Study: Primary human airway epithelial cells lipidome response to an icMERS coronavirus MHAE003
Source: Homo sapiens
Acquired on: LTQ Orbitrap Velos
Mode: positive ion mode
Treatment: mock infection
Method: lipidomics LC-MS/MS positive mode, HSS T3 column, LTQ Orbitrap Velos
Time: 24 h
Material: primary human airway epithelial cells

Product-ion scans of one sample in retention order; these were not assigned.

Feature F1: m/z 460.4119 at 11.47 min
strong (>30%): 140.1434 460.4121
medium (5-30%): 321.2762 347.2921 348.2872
weak (<5%): 209.1510

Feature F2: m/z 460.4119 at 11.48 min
strong (>30%): 321.3861 348.4065
medium (5-30%): 140.1544 349.0847

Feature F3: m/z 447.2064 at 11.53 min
strong (>30%): 353.3207 391.2682
medium (5-30%): 428.4473 429.4237 431.2386
weak (<5%): 335.1964

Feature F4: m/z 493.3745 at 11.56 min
strong (>30%): 392.3558 448.3621 475.4788 476.3428
medium (5-30%): 380.3956 381.3479 393.3788 394.4548 417.3360 430.4321 433.4342 435.5195 447.4616 474.5128
weak (<5%): 399.4196 461.4308

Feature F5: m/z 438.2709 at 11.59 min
strong (>30%): 394.4557 422.4530
medium (5-30%): 339.3747 393.4250
weak (<5%): 379.4391

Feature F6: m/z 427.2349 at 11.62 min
strong (>30%): 140.1039 269.2834 409.4105 410.4239
medium (5-30%): 287.2032 315.3661 325.3972 353.3494 367.4032 369.3385 381.4576 382.4305 391.3808 392.3923 393.4603 395.3363 408.4039
weak (<5%): 129.1692 341.3443 364.3941 371.2574 418.9978

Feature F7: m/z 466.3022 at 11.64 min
strong (>30%): 291.1939 337.1865 375.2511
medium (5-30%): 140.1432 235.1189 236.1263 300.2774 319.1763 320.1837 421.2436 460.4104

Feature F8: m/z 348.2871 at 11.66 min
strong (>30%): 140.1870 330.3276 331.3431
medium (5-30%): 204.2597 233.2263 236.2598 249.2080 257.2269 274.3325 285.3131 287.3549 289.3039 290.2923 303.3784 312.2776 313.3322 320.3604 333.3936
weak (<5%): 190.2355 218.2078 246.2278 304.3204

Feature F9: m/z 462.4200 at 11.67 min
strong (>30%): 209.2387 210.2008 235.2551
medium (5-30%): 211.1712 217.2674 341.8197 352.3234 387.6671 389.6525 401.3950 405.2339 406.4719 416.4482 424.4879 427.7715 429.3586 430.5164 445.3228 447.5001
weak (<5%): 420.4976

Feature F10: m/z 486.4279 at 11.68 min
strong (>30%): 347.4165 374.4063
medium (5-30%): 140.1716 373.4560 375.3227 423.4365 441.4232 468.3817 469.3972
weak (<5%): 316.3013 451.5091

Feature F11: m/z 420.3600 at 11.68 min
strong (>30%): 140.1433 281.2447 308.2557
medium (5-30%): 106.9211 132.0953 149.0603 169.1204 169.1324 216.9540 219.1369 220.1398 233.0156 234.0075 241.1219 307.2596 333.2529 346.2029 413.9338

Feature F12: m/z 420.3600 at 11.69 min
strong (>30%): 281.2933 308.3681 402.4183
medium (5-30%): 127.0987 231.2907 282.1504 293.2925 307.3382 322.2969 333.3812 336.3416 362.4132 364.4006 374.3340 375.4087 378.4375 385.4382 388.4430 403.4915
weak (<5%): 342.4136 363.3287 405.3573

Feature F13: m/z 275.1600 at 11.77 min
strong (>30%): 153.1976 169.0598 219.2217 229.2613
medium (5-30%): 105.1443 135.1198 149.1729 187.0790 189.2086 191.1160 203.2572 205.1541 207.1734 217.2467 239.2800 247.3036 258.3137
weak (<5%): 111.1478 218.1826 219.9468

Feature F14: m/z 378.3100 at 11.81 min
strong (>30%): 333.3948
medium (5-30%): 251.2740 334.0496 360.4207
weak (<5%): 140.1604

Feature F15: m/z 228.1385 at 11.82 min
strong (>30%): 109.1462 111.1072 123.8986 128.0390 155.1402 158.1053 163.9397 172.1818 184.1193 184.9488 200.2539 211.9397
medium (5-30%): 149.1345 167.1822 173.7850 175.9788 194.1901 198.0948

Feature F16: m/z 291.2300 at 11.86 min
strong (>30%): 169.1726 221.2429 273.2859
medium (5-30%): 123.0851 149.1136 163.1893 193.2062 231.2249 233.2937 235.2191 245.2671 255.2896 259.2137 274.1788
weak (<5%): 167.1792 177.1532 179.2234 203.1987 249.2598

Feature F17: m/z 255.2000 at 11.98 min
strong (>30%): 195.2348 219.2568 237.2647
medium (5-30%): 109.1228 123.1263 137.1821 151.1863 153.0696 167.1604 181.1745 209.2560
weak (<5%): 125.1242 139.1355 197.2316 238.2062

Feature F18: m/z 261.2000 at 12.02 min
strong (>30%): 149.1886 233.2554 243.2713
medium (5-30%): 123.1627 135.1743 139.0370 187.1799 191.2321 201.2225 219.2494 243.9404

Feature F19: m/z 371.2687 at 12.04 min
strong (>30%): 315.2727 353.3872
medium (5-30%): 165.1628 231.1980 241.2464 249.2682 255.2257 269.3346 271.3109 287.3210 311.3864 313.3426 314.3257 325.3137 326.3919 329.3480 339.3911 354.4211 355.2898
weak (<5%): 233.2859 279.3231 312.3750

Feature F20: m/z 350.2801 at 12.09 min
strong (>30%): 184.2140 333.3760
medium (5-30%): 139.9636 141.0511 149.1674 150.1486 185.0109 223.2520 266.0848 294.3048 316.3896 322.3807 334.1448
weak (<5%): 211.2641 295.1101

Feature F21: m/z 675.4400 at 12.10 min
strong (>30%): 227.2004
medium (5-30%): 133.0858 177.1117
weak (<5%): 109.1012 140.1432 287.1490 331.1740

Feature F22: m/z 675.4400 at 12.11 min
strong (>30%): 658.6105 667.1275
medium (5-30%): 227.2891 536.5290 562.4814 563.5607 657.4831
weak (<5%): 643.5030

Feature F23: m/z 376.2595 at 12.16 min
strong (>30%): 230.9142 293.3001 358.4215
medium (5-30%): 292.3668 302.3176 318.3424 344.4242 357.4356 359.3252
weak (<5%): 222.2102 326.6929

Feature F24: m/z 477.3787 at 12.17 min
strong (>30%): 365.2532 477.3779
medium (5-30%): 102.1278 211.1299 323.2550
weak (<5%): 305.2445 405.3323

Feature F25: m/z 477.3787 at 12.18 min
strong (>30%): 365.3934
medium (5-30%): 323.3717 390.3697 459.4518 460.3895
weak (<5%): 211.1786

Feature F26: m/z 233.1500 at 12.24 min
strong (>30%): 149.1065 163.1924 177.2156 205.2047 215.2531
medium (5-30%): 111.1250 135.0942 173.1913 175.1698 187.1754 216.2557
weak (<5%): 137.1537 159.1709

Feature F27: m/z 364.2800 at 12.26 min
strong (>30%): 346.3683 347.3249
medium (5-30%): 88.1235 248.2629 253.2817 266.2249 290.3275 291.3142 304.3397 329.3562 332.4020
weak (<5%): 149.0749 348.3194

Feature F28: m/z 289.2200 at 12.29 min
strong (>30%): 271.3051
medium (5-30%): 149.1416 167.1653 215.2354 219.1858 227.2311 231.2199 233.2105 243.2626
weak (<5%): 245.2437

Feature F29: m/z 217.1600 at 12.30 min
strong (>30%): 135.1384 161.2031
medium (5-30%): 121.1368 147.1879 155.0846 158.1043 200.2531
weak (<5%): 144.0189 149.9001 174.1386 176.1131

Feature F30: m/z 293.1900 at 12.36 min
strong (>30%): 275.3199
medium (5-30%): 149.0962 151.1854 165.1986 179.2238 233.2726 235.2923 247.2339 257.2930
weak (<5%): 163.2112 223.2345 249.2822 276.3329

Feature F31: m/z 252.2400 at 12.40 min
strong (>30%): 140.1464 153.1889 195.2336 234.2691
medium (5-30%): 113.1172 154.0787 196.2182
weak (<5%): 210.2408

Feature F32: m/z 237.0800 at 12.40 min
strong (>30%): 116.9680 195.0360
medium (5-30%): 134.9784 237.0833
weak (<5%): 219.1377

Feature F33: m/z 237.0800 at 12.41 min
strong (>30%): 195.1162 219.2530
medium (5-30%): 109.1391 123.1544 153.1866 163.1369 177.1691 195.8146 218.2479 219.9569
weak (<5%): 161.2097 193.1632

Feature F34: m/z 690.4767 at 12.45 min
strong (>30%): 578.6252 643.6743 672.6151 675.6631
medium (5-30%): 475.5764 536.6660 562.6058 576.6992 577.5717 579.5024 616.7766 618.7279 644.6778 645.6349 658.7960 673.6302 676.6558 681.7534
weak (<5%): 550.8082 588.6769 630.7050 632.6564

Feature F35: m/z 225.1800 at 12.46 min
strong (>30%): 168.8058 207.2372
medium (5-30%): 111.1242 151.1979 167.2127 183.2059 189.2314 193.2105 208.1059
weak (<5%): 113.1249

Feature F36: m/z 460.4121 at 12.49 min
strong (>30%): 321.3774 348.3670
medium (5-30%): 140.1176 347.3728 349.3033 353.3411 404.3205 405.2422

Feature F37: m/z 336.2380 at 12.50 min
strong (>30%): 291.2354 318.3296
medium (5-30%): 235.2024 265.2879 292.1301 319.2224

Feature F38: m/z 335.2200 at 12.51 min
strong (>30%): 317.3296
medium (5-30%): 265.2373 303.3050

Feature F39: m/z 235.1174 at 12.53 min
strong (>30%): 179.1221 217.2773
medium (5-30%): 83.0449 113.0724 135.0588 147.0725 149.1516 167.2031
weak (<5%): 161.1497 165.1331 207.2465 218.1914

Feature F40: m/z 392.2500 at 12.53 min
strong (>30%): 307.1844 308.1972 374.2430 392.2492
medium (5-30%): 290.1817 306.1808

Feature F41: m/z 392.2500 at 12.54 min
strong (>30%): 374.3672
medium (5-30%): 289.2826 290.3208 306.3206 307.3179 308.3271 374.9982

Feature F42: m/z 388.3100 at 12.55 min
strong (>30%): 371.4545
medium (5-30%): 343.3130 355.4016 370.4551 373.4081
weak (<5%): 372.2951

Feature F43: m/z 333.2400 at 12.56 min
strong (>30%): 315.2943
medium (5-30%): 205.2597 211.2371 245.2672 255.2239 263.2631 273.2407 277.2960 297.2903
weak (<5%): 149.1402 275.2805 316.2787

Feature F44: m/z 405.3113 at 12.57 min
strong (>30%): 169.1676 170.1457 387.3834
medium (5-30%): 170.8556 219.1857 220.1582 331.3495 332.3046 347.3639 349.3022 386.4258 388.2990
weak (<5%): 155.1344 168.1158 359.3803 373.4244

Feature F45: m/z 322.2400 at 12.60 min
strong (>30%): 303.3218 304.3662
medium (5-30%): 207.0063 276.3107 277.3311 290.2721 291.2702 305.3770
weak (<5%): 149.1237 206.2062 247.2345 285.2906

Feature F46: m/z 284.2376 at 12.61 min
strong (>30%): 266.3311 267.2811
medium (5-30%): 154.0787 186.2393 224.2463 225.2272 238.2975 249.2299 257.0433
weak (<5%): 209.2360 210.2201

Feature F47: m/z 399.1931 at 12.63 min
strong (>30%): 287.0677 343.1301
medium (5-30%): 149.0595 175.0152 227.0464 283.1092

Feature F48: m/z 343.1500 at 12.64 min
strong (>30%): 283.1090 287.0677
medium (5-30%): 149.0595 150.0634 175.0150 205.0854 219.1017 220.1047 221.0806 221.1064 227.0459 281.2476 285.1854 313.1220 325.2166
weak (<5%): 113.0598 203.1434 217.1241 257.0586 301.2155 312.2875 325.1752

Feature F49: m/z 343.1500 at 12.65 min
strong (>30%): 287.1682 325.3555
medium (5-30%): 149.1622 205.1374 219.2453 220.1599 221.1688 231.1862 259.2774 269.2681 283.2343 285.3350 301.3631 324.3880 326.2591
weak (<5%): 163.0828 217.2336 223.1637 299.3356 313.3143

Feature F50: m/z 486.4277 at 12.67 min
strong (>30%): 374.4526
medium (5-30%): 300.6744 375.3948 423.5071 430.7950 441.4887 451.5319 468.4066 469.4564

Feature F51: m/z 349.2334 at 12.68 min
strong (>30%): 331.3877
medium (5-30%): 149.1293 273.3389 303.3654
weak (<5%): 133.1092 136.0645 293.3118

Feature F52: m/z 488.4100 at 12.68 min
strong (>30%): 488.4050
medium (5-30%): 140.1433 376.2711
weak (<5%): 141.1468 222.1459 300.2778 334.2714 348.2882 349.2696 374.3040 375.2806 460.4118

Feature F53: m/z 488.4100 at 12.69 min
strong (>30%): 376.4391
medium (5-30%): 377.2525 470.5143

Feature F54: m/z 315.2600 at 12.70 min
strong (>30%): 278.9300 287.3042 297.3680 299.0586
medium (5-30%): 149.1695 187.2256 229.2443 231.2858 237.9185 241.2864 245.3016 250.8846 257.3179 259.2760 269.3339 270.9081 273.2800 287.9193 298.2955 306.0464
weak (<5%): 135.1798 307.0838

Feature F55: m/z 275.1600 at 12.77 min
strong (>30%): 219.2656 257.2868
medium (5-30%): 135.1644 149.1748 187.1795 205.2447 217.2520 233.2756
weak (<5%): 163.1606

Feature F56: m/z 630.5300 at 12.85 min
strong (>30%): 491.5944 517.5895 518.6049
medium (5-30%): 476.5807 490.5970 502.6057 516.6187
weak (<5%): 140.1616 613.7615

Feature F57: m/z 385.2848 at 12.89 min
strong (>30%): 367.4253
medium (5-30%): 227.2607 249.2242 265.2385 296.3147 311.3723 339.3910 353.4335 368.4239
weak (<5%): 341.4087

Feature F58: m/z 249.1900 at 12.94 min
strong (>30%): 231.2650
medium (5-30%): 127.1515 132.1167 135.1472 149.1351 161.2093 165.1727 175.1891 177.2293 178.2066 179.2033 193.1584 203.2559 221.2298 232.1611
weak (<5%): 123.1238 151.1444 192.2224

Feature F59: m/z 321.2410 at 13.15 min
strong (>30%): 321.2398
medium (5-30%): 95.0855 109.1011 121.1011 123.0804 123.1168 135.1166 137.0960 137.1325 149.0594 149.1324 151.1479 302.2462
weak (<5%): 107.0856 111.0804 119.0856 125.0962 139.1114 163.1481 209.1510 263.2011 303.2310

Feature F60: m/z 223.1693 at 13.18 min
strong (>30%): 205.2639
medium (5-30%): 147.1222 149.1572 153.1788 165.1831 166.1529 177.2292 179.1857 206.1431
weak (<5%): 99.1364 161.1564 207.1877

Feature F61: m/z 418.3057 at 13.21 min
strong (>30%): 292.3099 400.4356
medium (5-30%): 293.2489 344.3638 355.3949 358.4007 360.4011 362.4165 372.3706 373.4438 376.4633 383.3963 386.3866 401.4211

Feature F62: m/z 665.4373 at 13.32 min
strong (>30%): 563.5729 647.6506
medium (5-30%): 564.2311 581.5932

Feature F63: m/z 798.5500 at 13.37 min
strong (>30%): 133.0858 233.1898 277.2161 278.2192
medium (5-30%): 90.0631 121.0647 131.0702 134.0891 135.0897 147.0802 148.0836 149.0957 165.0908 166.0943 175.0963 177.1118 178.1154 191.1062 227.2001 234.1931 235.1962 279.2224
